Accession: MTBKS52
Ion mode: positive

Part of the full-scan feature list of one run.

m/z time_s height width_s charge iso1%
522.497 985 6.9e1 16 - -
551.527 985 5.5e1 3 - -
587.517 985 4.1e1 3 - -
694.721 985 3.1e1 5 - -
547.492 985 2.9e1 2 - -
640.694 985 2.4e1 3 - -
458.470 985 1.8e1 4 - -
512.518 985 4.9e1 5 - -
569.582 985 4.6e1 17 - -
561.506 985 3.9e1 5 - -
710.648 985 2.4e1 3 - -
537.507 986 4.6e1 4 - -
714.666 986 3.4e1 6 - -
470.471 986 2.6e1 10 - -
540.539 986 7.2e1 6 - -
676.661 986 6.9e1 6 - -
635.615 986 6.2e1 6 - -
539.528 986 5.2e1 8 - -
649.629 986 4.8e1 10 - -
507.465 986 2.6e1 5 - -
136.021 986 1.9e1 3 - -
595.588 987 6.9e1 10 - -
633.614 987 4.5e1 4 - -
793.546 987 3.8e1 4 - -
471.339 987 2.7e1 6 - -
744.710 987 2.7e1 5 - -
141.981 987 1.9e1 6 - -
638.645 987 8.2e1 14 - -
644.602 987 7.2e1 9 - -
680.680 987 5.4e1 3 - -
553.551 987 5.2e1 4 - -
684.631 987 4.5e1 17 - -
627.562 987 4.3e1 4 - -
793.561 987 3.9e1 3 - -
612.535 987 3.4e1 6 - -
683.635 987 2.1e1 4 - -
362.933 988 4.0e1 3 - -
535.486 988 3.5e1 4 - -
541.540 988 3.2e1 5 - -
511.488 988 2.5e1 5 - -
705.677 988 2.4e1 5 - -
491.409 988 2.4e1 4 - -
1200.745 988 1.8e1 4 - -
583.594 988 5.7e1 19 - -
551.539 988 4.7e1 4 - -
519.453 988 3.1e1 4 - -
544.482 988 3.0e1 9 - -
434.359 988 3.0e1 3 - -
517.437 988 1.9e1 4 - -
186.149 988 1.8e1 7 - -
676.673 989 6.6e1 5 - -
637.643 989 4.9e1 4 - -
399.308 989 3.3e1 8 - -
698.668 989 3.1e1 6 - -
746.721 989 3.0e1 5 - -
129.987 989 2.9e1 16 - -
575.404 989 1.9e1 5 - -
652.657 989 6.6e1 8 - -
537.517 989 4.1e1 5 - -
587.523 989 3.8e1 5 - -
533.480 989 2.9e1 6 - -
559.492 989 2.7e1 5 - -
516.451 989 2.2e1 4 - -
537.911 989 2.1e1 8 - -
466.426 989 1.7e1 3 - -
357.260 989 1.7e1 5 - -
616.571 990 7.6e1 9 - -
508.484 990 5.7e1 5 - -
572.503 990 4.1e1 8 - -
716.699 990 3.6e1 5 - -
724.686 990 2.6e1 5 - -
530.457 990 2.3e1 3 - -
638.633 990 7.3e1 3 - -
413.273 990 5.3e1 6 - -
705.511 990 4.8e1 3 - -
586.520 990 4.6e1 10 - -
718.711 990 4.3e1 18 - -
525.514 990 3.9e1 5 - -
532.479 990 3.9e1 5 - -
482.469 990 3.6e1 11 - -
498.899 990 3.0e1 4 - -
509.480 990 2.6e1 4 - -
625.539 990 2.6e1 3 - -
557.461 990 2.2e1 10 - -
768.701 990 1.8e1 4 - -
365.102 990 1.7e1 11 - -
603.554 991 6.1e1 11 - -
658.629 991 5.4e1 7 - -
553.546 991 5.4e1 5 - -
633.603 991 5.3e1 7 - -
497.482 991 3.1e1 7 - -
720.727 991 2.9e1 6 - -
103.956 991 2.9e1 35 - -
383.282 991 2.2e1 4 - -
495.464 991 1.9e1 11 - -
619.430 991 1.9e1 5 - -
650.641 991 7.2e1 6 - -
595.593 991 6.3e1 10 - -
611.182 991 4.7e1 3 - -
700.549 991 2.5e1 3 - -
